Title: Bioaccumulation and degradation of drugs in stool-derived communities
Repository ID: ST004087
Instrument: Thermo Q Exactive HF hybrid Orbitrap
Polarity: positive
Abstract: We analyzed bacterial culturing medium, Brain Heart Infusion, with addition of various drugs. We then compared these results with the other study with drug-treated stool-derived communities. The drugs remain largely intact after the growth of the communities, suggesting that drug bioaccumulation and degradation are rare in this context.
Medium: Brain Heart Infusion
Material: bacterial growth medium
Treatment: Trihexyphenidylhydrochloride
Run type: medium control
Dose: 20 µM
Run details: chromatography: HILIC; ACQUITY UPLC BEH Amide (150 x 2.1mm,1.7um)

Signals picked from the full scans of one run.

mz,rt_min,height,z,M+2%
355.1863,1.15,3.2e5,-,-
158.0812,1.16,4.5e6,-,-
153.0658,1.16,2.2e6,1,-
324.0641,1.16,1.1e6,-,-
193.0584,1.16,1.1e6,-,-
404.1541,1.16,5.9e5,-,-
190.0974,1.16,4.9e5,-,-
279.0832,1.16,4.2e5,-,-
98.0603,1.16,4.1e5,-,-
269.0929,1.16,4.1e5,-,-
247.1002,1.16,3.8e5,-,-
445.1804,1.16,3.8e5,-,-
235.0883,1.16,3.5e5,-,-
494.1338,1.17,5.8e5,-,-
61.2742,1.17,4.3e5,-,-
129.0659,1.17,9.4e5,-,-
477.1178,1.17,7.7e5,-,-
72.0449,1.17,4.5e5,-,-
100.0396,1.18,1.7e6,-,-
312.0277,1.18,1.0e6,-,-
423.1987,1.18,8.5e5,-,-
307.0487,1.18,7.8e5,-,-
487.2300,1.18,5.2e5,-,-
371.2289,1.18,3.9e5,-,-
264.0745,1.18,3.6e5,-,-
215.1177,1.19,1.9e6,1,-
260.1057,1.19,1.5e6,1,-
233.1131,1.19,1.1e6,-,-
283.0513,1.19,7.5e5,-,-
251.1755,1.19,6.8e5,-,-
61.2732,1.19,6.1e5,-,-
456.1908,1.19,3.3e5,-,-
267.0774,1.19,3.1e6,1,-
290.1532,1.19,1.8e6,-,-
213.0870,1.19,7.1e5,-,-
509.2119,1.19,4.0e5,-,-
117.0660,1.19,4.0e5,-,-
282.1196,1.20,4.8e6,-,-
150.1107,1.20,8.9e5,-,-
95.0607,1.20,3.5e5,-,-
258.1336,1.21,6.2e5,-,-
111.0919,1.22,3.8e6,1,-
139.1230,1.22,1.2e6,-,-
171.1491,1.22,9.6e5,-,-
283.1227,1.22,5.4e5,-,-
278.1862,1.22,4.4e5,-,-
450.1903,1.22,4.3e5,-,-
328.9153,1.22,3.7e5,-,-
156.1132,1.23,9.7e5,-,-
281.1859,1.23,4.0e5,-,-
298.1162,1.23,3.7e6,1,-
250.1162,1.23,8.3e5,-,-
79.0351,1.23,5.1e5,-,-
293.1131,1.24,2.6e6,-,-
263.1237,1.24,1.8e6,1,-
295.1111,1.24,7.6e5,-,-
206.0560,1.24,6.2e5,-,-
301.1295,1.25,4.7e6,1,-
81.0174,1.25,4.3e6,-,-
86.0604,1.25,1.9e6,-,-
239.1390,1.25,1.0e6,1,-
222.0873,1.25,7.6e5,-,-
321.1921,1.25,6.6e5,-,-
231.0798,1.25,6.2e5,-,-
182.0924,1.25,3.9e5,-,-
333.2021,1.25,3.8e5,-,-
211.1077,1.25,2.1e6,-,-
194.1540,1.25,1.7e6,-,-
314.0900,1.25,8.9e5,1,-
177.1386,1.25,6.2e5,-,-
376.0591,1.25,5.9e5,-,-
69.0328,1.25,4.9e5,-,-
573.2430,1.25,4.7e5,1,-
338.3418,1.25,4.5e5,-,-
207.1492,1.25,3.9e5,-,-
323.1117,1.25,3.9e5,-,-
69.0340,1.25,3.6e5,-,-
197.0379,1.25,3.3e5,-,-
565.5665,1.26,3.5e5,-,-
284.1030,1.26,3.3e5,-,-
231.1339,1.27,1.8e6,-,-
184.1159,1.27,8.1e5,-,-
239.1753,1.27,6.4e5,-,-
235.1077,1.27,4.1e5,-,-
127.0391,1.28,1.8e6,-,-
229.1383,1.28,8.3e5,-,-
120.0809,1.28,2.2e6,1,-
195.1128,1.28,1.3e6,1,-
311.0735,1.28,9.3e5,-,-
160.0969,1.28,4.5e5,-,-
447.1990,1.28,4.1e5,-,-
210.1237,1.28,3.8e5,-,-
146.0812,1.29,5.6e5,-,-
140.0529,1.29,4.1e5,-,-
166.0863,1.30,3.7e6,1,-
242.0222,1.30,4.2e5,-,-
616.3337,1.30,3.4e5,-,-
169.0583,1.30,1.9e6,-,-
293.1470,1.30,3.3e5,-,-
144.0655,1.31,5.9e5,-,-
227.1388,1.31,5.2e5,-,-
228.0847,1.31,4.5e5,-,-
164.1070,1.31,3.4e5,-,-
230.1023,1.32,1.9e6,1,-
446.1957,1.32,1.4e6,-,-
224.0917,1.32,7.9e5,-,-
259.1289,1.32,6.1e5,-,-
156.0655,1.32,4.3e5,-,-
344.0538,1.32,3.7e5,-,-
159.0764,1.32,3.4e5,-,-
124.0951,1.32,2.0e6,-,-
223.1440,1.32,1.8e6,1,-
159.0917,1.32,5.9e5,-,-
263.1065,1.32,4.9e5,-,-
227.0113,1.32,4.1e5,-,-
167.0638,1.32,3.5e5,-,-
108.0810,1.32,3.4e5,-,-
241.1546,1.33,2.3e6,1,-
132.0656,1.33,1.2e6,-,-
338.1689,1.33,4.9e5,-,-
79.0352,1.33,3.7e5,-,-
216.9058,1.33,3.6e5,-,-
214.0848,1.33,3.5e5,-,-
196.1657,1.33,3.4e5,-,-
233.1283,1.33,3.2e5,-,-
364.1849,1.34,5.1e5,-,-
342.2024,1.35,4.9e6,1,-
168.0478,1.35,4.5e5,-,-
102.0552,1.35,4.1e5,-,-
181.1335,1.35,1.9e6,-,-
253.1911,1.35,4.4e5,-,-
268.1449,1.35,3.7e5,-,-
316.1867,1.36,1.6e6,-,-
125.1074,1.36,8.0e5,-,-
180.0879,1.36,5.8e5,-,-
286.1761,1.36,4.6e5,-,-
223.1077,1.36,4.4e5,-,-
121.0649,1.36,3.2e5,-,-
201.1023,1.37,2.1e6,1,-
537.5354,1.37,4.2e5,-,-
251.1026,1.38,8.1e5,-,-
136.0951,1.39,7.8e5,-,-
252.1092,1.39,4.6e6,1,-
136.0618,1.39,1.0e6,-,-
169.1336,1.39,7.5e5,-,-
203.1026,1.39,3.3e5,-,-
468.2818,1.39,3.3e5,-,-
161.0921,1.40,2.9e6,1,-
201.1234,1.40,1.8e6,1,-
190.1074,1.40,1.7e6,1,-
197.0921,1.40,1.3e6,1,-
507.1175,1.40,6.2e5,-,-
255.1339,1.40,4.8e5,-,-
84.0448,1.40,4.6e5,-,-
119.0898,1.40,3.9e5,-,-
81.0174,1.41,3.3e6,-,-
86.0968,1.41,2.9e6,-,-
322.0485,1.41,1.3e6,1,-
249.0844,1.41,7.2e5,-,-
115.0868,1.41,7.0e5,-,-
257.1132,1.41,6.6e5,-,-
232.1188,1.41,4.5e5,-,-
143.0816,1.41,4.4e5,-,-
263.1031,1.41,3.8e5,-,-
212.1123,1.41,3.6e5,-,-
217.0642,1.41,3.3e5,-,-
397.2447,1.41,1.1e6,1,-
492.1176,1.41,1.0e6,1,-
449.2372,1.41,1.0e6,1,-
250.0589,1.41,8.0e5,-,-
127.0615,1.41,6.5e5,-,-
172.0968,1.41,6.5e5,-,-
273.1597,1.41,6.2e5,-,-
453.2708,1.41,4.1e5,-,-
285.1598,1.41,4.1e5,-,-
195.1228,1.41,3.7e5,-,-
212.1147,1.43,3.9e5,-,-
81.0174,1.43,2.9e6,-,-
316.1292,1.43,1.5e6,1,-
214.1076,1.43,5.6e5,-,-
215.1025,1.44,1.7e6,-,-
246.1124,1.44,1.5e6,1,-
193.1336,1.44,1.0e6,-,-
142.0976,1.44,8.3e5,-,-
127.0615,1.44,8.0e5,-,-
254.1024,1.44,4.0e5,-,-
445.1805,1.44,3.6e5,-,-
213.1002,1.46,7.5e5,1,-
263.1503,1.46,5.3e5,-,-
128.0455,1.46,4.6e5,-,-
125.0711,1.46,4.3e6,1,-
128.0820,1.46,3.3e6,-,-
413.2395,1.46,2.0e6,1,-
225.1598,1.46,1.3e6,-,-
312.0277,1.46,1.0e6,-,-
430.2666,1.46,7.0e5,1,-
222.0873,1.46,5.8e5,-,-
81.0174,1.47,2.9e6,-,-
110.0351,1.47,1.0e6,-,-
127.0615,1.47,8.9e5,-,-
